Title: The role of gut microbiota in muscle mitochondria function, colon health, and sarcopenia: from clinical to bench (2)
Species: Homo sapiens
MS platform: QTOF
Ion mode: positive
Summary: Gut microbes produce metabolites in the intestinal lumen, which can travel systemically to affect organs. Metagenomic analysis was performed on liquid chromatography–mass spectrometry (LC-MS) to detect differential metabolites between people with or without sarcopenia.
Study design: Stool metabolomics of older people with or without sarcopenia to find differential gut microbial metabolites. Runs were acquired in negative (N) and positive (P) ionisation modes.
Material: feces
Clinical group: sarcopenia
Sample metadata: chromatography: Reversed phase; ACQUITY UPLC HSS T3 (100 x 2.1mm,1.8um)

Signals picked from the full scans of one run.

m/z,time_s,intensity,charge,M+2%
209.127,153,3.4e2,-,-
120.081,154,1.0e3,-,-
264.157,154,3.5e2,-,-
314.207,154,6.9e2,-,-
278.138,154,5.3e2,-,-
211.058,154,4.0e2,-,-
450.175,155,7.7e2,-,-
309.181,155,5.8e2,-,-
114.067,155,4.3e2,-,-
294.144,155,3.0e2,-,-
391.186,155,3.0e2,-,-
156.978,155,2.7e2,-,-
284.074,155,9.1e2,-,-
217.155,155,8.8e2,-,-
229.155,155,4.1e2,-,-
272.937,155,3.0e2,-,-
85.065,155,2.7e2,-,-
353.154,155,2.4e2,-,-
156.102,156,1.0e3,-,-
367.150,156,5.3e2,-,-
412.138,156,5.3e2,-,-
326.037,156,4.8e2,-,-
177.948,156,4.1e2,-,-
104.993,156,3.9e2,-,-
350.233,156,1.3e3,1,-
316.223,156,6.9e2,-,-
262.981,156,2.9e2,-,-
297.155,157,1.5e3,-,-
335.110,157,8.1e2,-,-
267.168,157,5.7e2,-,-
190.123,157,5.1e2,-,-
228.134,157,5.0e2,-,-
81.034,157,4.4e2,-,-
116.071,157,3.5e2,-,-
111.984,157,3.3e2,-,-
225.122,157,6.0e2,-,-
251.089,157,5.4e2,-,-
308.113,157,4.1e2,-,-
196.097,158,3.3e2,-,-
339.213,158,1.6e3,-,-
210.113,158,7.9e2,-,-
172.097,158,5.8e2,-,-
95.086,158,3.8e2,-,-
132.102,158,3.4e2,-,-
387.176,159,6.5e2,-,-
146.117,159,3.4e2,-,-
279.181,159,1.2e3,-,-
181.086,159,2.7e2,-,-
246.079,160,7.5e2,-,-
348.104,160,6.6e2,-,-
290.103,160,5.0e2,-,-
89.060,160,4.8e2,-,-
427.168,160,3.7e2,-,-
98.962,160,3.5e2,-,-
239.148,160,3.0e2,-,-
155.039,160,5.4e2,-,-
252.159,160,4.9e2,-,-
138.055,160,4.0e2,-,-
159.993,160,3.7e2,-,-
278.113,160,3.1e2,-,-
151.075,161,6.2e2,-,-
99.044,161,5.6e2,-,-
382.244,161,4.0e2,-,-
71.953,161,3.1e2,-,-
273.160,161,9.2e2,-,-
263.141,161,8.1e2,-,-
169.085,161,6.0e2,-,-
240.122,161,5.9e2,-,-
328.186,161,4.9e2,-,-
141.091,161,4.1e2,-,-
364.137,161,4.1e2,-,-
126.022,161,3.1e2,-,-
295.165,162,9.7e2,-,-
328.223,162,5.5e2,-,-
139.075,162,3.4e2,-,-
136.923,162,3.3e2,-,-
142.123,163,9.4e2,-,-
319.128,163,4.1e2,-,-
196.098,163,3.3e2,-,-
228.171,163,3.0e2,-,-
239.115,163,1.0e3,-,-
286.249,164,9.5e2,-,-
359.228,164,7.8e2,-,-
288.123,164,6.5e2,-,-
288.191,164,4.1e2,-,-
91.015,164,3.2e2,-,-
169.077,164,1.2e3,-,-
242.150,164,1.0e3,-,-
179.154,164,4.7e2,-,-
218.081,165,4.1e2,-,-
79.055,165,3.1e2,-,-
111.984,165,2.6e2,-,-
180.101,165,6.8e2,-,-
98.962,165,3.6e2,-,-
289.939,165,3.4e2,-,-
159.992,165,3.1e2,-,-
260.103,165,2.7e2,-,-
120.081,166,1.0e3,-,-
267.168,166,8.8e2,-,-
134.024,166,5.7e2,-,-
